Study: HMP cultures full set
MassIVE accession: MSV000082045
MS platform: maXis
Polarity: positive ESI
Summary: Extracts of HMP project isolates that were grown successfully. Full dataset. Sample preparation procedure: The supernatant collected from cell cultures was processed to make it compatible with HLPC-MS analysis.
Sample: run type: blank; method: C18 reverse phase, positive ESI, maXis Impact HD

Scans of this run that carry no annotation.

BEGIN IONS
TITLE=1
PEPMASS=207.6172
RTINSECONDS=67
84.037 552
84.074 113
86.089 379
97.064 109
105.063 85
115.079 649
120.069 97
122.094 113
130.043 999
131.047 109
143.103 201
167.014 101
168.064 113
170.052 121
171.105 242
181.085 85
184.975 93
185.020 93
END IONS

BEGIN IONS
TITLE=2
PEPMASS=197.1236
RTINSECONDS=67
84.072 45
92.043 49
98.052 63
110.058 65
112.104 57
113.068 55
113.941 67
124.103 80
125.051 41
125.108 39
127.077 43
130.040 51
139.061 41
154.068 127
169.129 39
173.063 53
173.978 39
197.124 999
END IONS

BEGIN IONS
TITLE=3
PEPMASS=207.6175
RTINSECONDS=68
84.036 633
84.058 66
85.016 87
85.040 169
86.087 188
102.062 75
115.079 272
130.044 999
131.050 176
143.114 345
143.997 77
147.068 103
156.992 66
167.008 68
171.106 134
184.079 68
198.114 80
199.097 106
END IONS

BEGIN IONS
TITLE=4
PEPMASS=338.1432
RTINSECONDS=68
84.036 766
102.047 999
120.076 139
130.045 866
142.084 130
148.057 878
157.091 115
181.058 170
185.086 221
199.066 587
217.081 294
227.060 206
235.087 285
244.124 191
245.081 303
298.145 294
314.124 157
316.147 151
END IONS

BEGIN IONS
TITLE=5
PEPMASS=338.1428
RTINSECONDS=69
84.036 769
85.021 147
102.048 723
130.044 755
148.054 999
157.094 374
167.077 176
181.054 183
199.069 207
217.080 298
227.062 239
233.110 152
245.072 735
298.142 164
314.134 132
320.123 117
326.133 154
332.128 112
END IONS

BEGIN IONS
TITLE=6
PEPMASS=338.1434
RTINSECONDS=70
84.036 999
102.047 336
116.062 81
130.043 544
148.054 787
157.094 113
167.077 151
181.056 163
185.087 84
199.066 130
207.099 129
217.078 253
227.060 119
245.074 336
296.122 113
298.138 102
311.128 90
315.065 93
END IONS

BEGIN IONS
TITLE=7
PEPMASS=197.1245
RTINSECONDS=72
81.026 51
98.051 76
100.062 78
110.066 59
113.065 56
122.032 71
125.080 68
136.071 64
140.003 64
147.048 85
154.050 95
158.028 59
164.078 56
167.034 56
168.815 61
169.134 100
170.096 59
197.125 999
END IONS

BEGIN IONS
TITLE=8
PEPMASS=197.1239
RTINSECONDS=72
92.050 68
94.061 110
97.057 84
110.063 65
111.053 110
112.104 149
120.049 65
138.038 71
139.081 78
141.134 68
147.047 73
154.060 199
163.076 81
164.077 136
169.135 115
173.978 81
178.117 68
197.124 999
END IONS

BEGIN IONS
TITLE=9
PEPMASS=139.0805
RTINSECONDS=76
80.043 76
97.067 51
109.069 183
121.021 53
121.070 94
139.082 999
END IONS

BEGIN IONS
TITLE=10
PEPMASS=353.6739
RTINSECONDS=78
84.035 183
84.076 160
86.088 296
87.092 266
104.045 196
120.076 256
127.082 999
129.100 223
147.106 290
166.079 243
175.088 463
203.079 223
245.071 253
260.194 423
262.171 160
319.158 183
329.075 283
330.070 170
END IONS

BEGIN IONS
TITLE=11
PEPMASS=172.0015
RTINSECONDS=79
84.947 67
86.083 104
88.006 58
111.979 159
116.967 86
125.982 89
127.090 86
129.989 86
131.988 61
149.036 98
150.005 138
153.988 285
172.001 999
END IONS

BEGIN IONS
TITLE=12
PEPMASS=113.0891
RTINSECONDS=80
90.939 203
95.077 277
100.931 138
113.089 999
END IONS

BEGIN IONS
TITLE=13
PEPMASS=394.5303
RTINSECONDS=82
84.036 440
84.073 414
110.064 819
116.064 242
130.043 400
148.055 999
163.082 198
178.130 334
187.101 343
223.152 458
245.127 202
309.183 211
315.137 185
319.201 189
330.171 185
376.186 418
376.689 216
377.183 238
END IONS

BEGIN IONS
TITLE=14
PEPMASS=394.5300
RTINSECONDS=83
84.036 289
101.064 148
102.048 284
110.064 999
130.044 441
148.057 478
149.059 121
178.130 145
217.073 167
223.157 257
246.115 233
251.143 223
274.819 133
309.673 143
318.686 162
332.138 143
376.191 262
376.692 119
END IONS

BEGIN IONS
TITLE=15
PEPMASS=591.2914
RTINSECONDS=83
86.088 117
110.064 163
129.095 112
178.128 117
223.154 166
224.153 89
235.095 123
251.146 94
302.686 77
305.083 69
310.116 81
332.141 331
379.210 91
460.251 80
474.259 106
474.745 72
517.763 160
591.291 999
END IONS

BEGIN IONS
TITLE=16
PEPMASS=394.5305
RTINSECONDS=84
84.035 362
84.075 239
86.089 209
102.048 457
110.064 939
129.096 241
130.045 964
148.056 999
178.131 461
197.123 220
223.154 698
235.095 276
251.146 438
309.671 239
367.192 218
376.188 698
376.687 257
379.198 310
END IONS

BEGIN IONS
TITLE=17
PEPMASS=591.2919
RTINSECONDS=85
84.034 45
110.063 196
138.054 65
178.129 96
179.132 62
215.140 52
223.152 223
242.148 67
245.075 49
245.106 53
251.148 61
332.145 409
346.163 56
362.193 50
474.250 65
517.756 102
582.799 79
591.291 999
END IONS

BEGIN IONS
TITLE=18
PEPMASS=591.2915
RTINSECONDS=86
86.084 95
101.062 77
110.063 245
138.048 140
178.130 210
219.076 251
223.152 227
235.091 88
245.112 203
251.148 160
332.145 630
333.146 91
349.132 76
376.169 93
463.145 109
468.231 74
517.757 122
591.291 999
END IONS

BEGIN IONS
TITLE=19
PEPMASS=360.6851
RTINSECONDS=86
84.036 239
84.073 230
85.037 143
86.087 135
110.064 860
116.065 999
124.987 126
129.095 295
149.100 169
176.113 352
207.113 122
220.083 130
261.136 130
289.157 269
302.070 122
331.144 161
336.136 122
360.686 460
END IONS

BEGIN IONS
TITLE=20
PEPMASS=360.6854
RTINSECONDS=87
84.071 381
86.087 372
98.054 148
110.064 690
116.064 754
129.098 178
135.085 131
143.112 135
170.051 140
176.114 326
187.953 148
251.062 135
273.061 135
281.167 161
289.158 808
303.152 144
355.159 178
360.685 999
END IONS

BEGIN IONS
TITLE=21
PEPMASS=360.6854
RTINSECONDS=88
83.051 158
84.071 260
85.031 95
103.052 95
110.063 207
116.066 999
129.095 384
130.106 131
136.057 131
199.190 92
215.127 95
251.147 141
261.137 95
265.079 237
289.155 220
290.161 122
346.145 92
360.691 799
END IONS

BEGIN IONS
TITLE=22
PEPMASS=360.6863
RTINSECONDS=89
84.078 272
85.037 138
110.065 664
116.064 999
117.066 183
121.040 156
129.096 620
130.037 120
130.104 116
239.137 192
245.099 129
289.157 789
291.165 125
299.064 196
341.159 129
350.174 125
355.155 156
360.683 807
END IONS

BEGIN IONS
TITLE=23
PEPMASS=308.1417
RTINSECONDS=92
84.034 401
84.073 752
104.048 401
129.097 451
139.078 212
141.029 162
142.059 147
150.052 247
171.986 150
177.096 243
188.070 174
205.097 374
206.098 181
240.129 582
275.128 251
279.155 189
284.139 999
286.137 166
END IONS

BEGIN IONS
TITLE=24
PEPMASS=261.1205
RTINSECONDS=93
77.031 23
86.089 31
94.066 25
98.054 116
107.041 235
113.059 22
119.042 105
136.069 474
137.075 38
147.037 26
154.069 125
155.077 160
156.079 29
157.127 29
167.085 22
219.113 26
233.127 42
261.120 999
END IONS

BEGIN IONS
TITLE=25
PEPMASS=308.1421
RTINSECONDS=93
84.036 361
84.074 474
104.045 306
111.079 227
118.060 143
129.098 999
132.074 227
133.036 139
150.058 281
153.098 143
181.104 160
205.094 269
209.084 201
222.122 160
240.134 172
275.139 546
284.143 264
306.136 210
END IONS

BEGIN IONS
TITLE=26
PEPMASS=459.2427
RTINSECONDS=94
84.036 117
86.073 59
86.088 373
102.047 93
147.072 67
203.096 360
215.128 59
217.117 999
218.117 84
227.064 70
243.133 61
244.127 99
245.112 93
261.120 164
360.682 115
361.189 96
361.684 90
391.718 65
END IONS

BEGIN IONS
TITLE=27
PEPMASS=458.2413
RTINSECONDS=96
86.088 553
129.055 96
129.094 98
131.111 100
203.098 637
204.104 91
215.130 118
217.116 999
240.134 120
242.141 181
244.131 154
261.125 87
334.688 89
359.129 83
360.685 298
361.189 180
373.138 81
382.857 83
END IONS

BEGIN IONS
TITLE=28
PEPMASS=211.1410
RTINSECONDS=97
84.954 57
86.089 148
98.047 29
105.025 33
108.033 19
126.923 20
129.099 21
154.063 20
162.001 33
174.980 30
181.947 28
183.142 148
185.081 24
198.943 34
206.009 17
211.140 999
END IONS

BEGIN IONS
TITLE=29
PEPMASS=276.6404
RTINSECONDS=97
81.045 191
84.037 282
86.088 325
110.063 999
111.069 153
116.063 516
139.083 306
144.066 158
148.057 148
151.096 167
166.055 153
185.093 177
212.117 579
213.118 244
218.127 249
227.114 354
232.105 167
267.065 153
END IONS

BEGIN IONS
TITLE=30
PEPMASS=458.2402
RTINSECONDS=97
86.088 999
87.092 213
101.066 244
110.052 191
129.094 178
183.142 271
197.123 178
203.103 799
204.103 275
217.112 883
229.132 191
241.126 231
244.130 799
348.181 178
360.683 519
361.189 209
405.709 178
444.244 195
END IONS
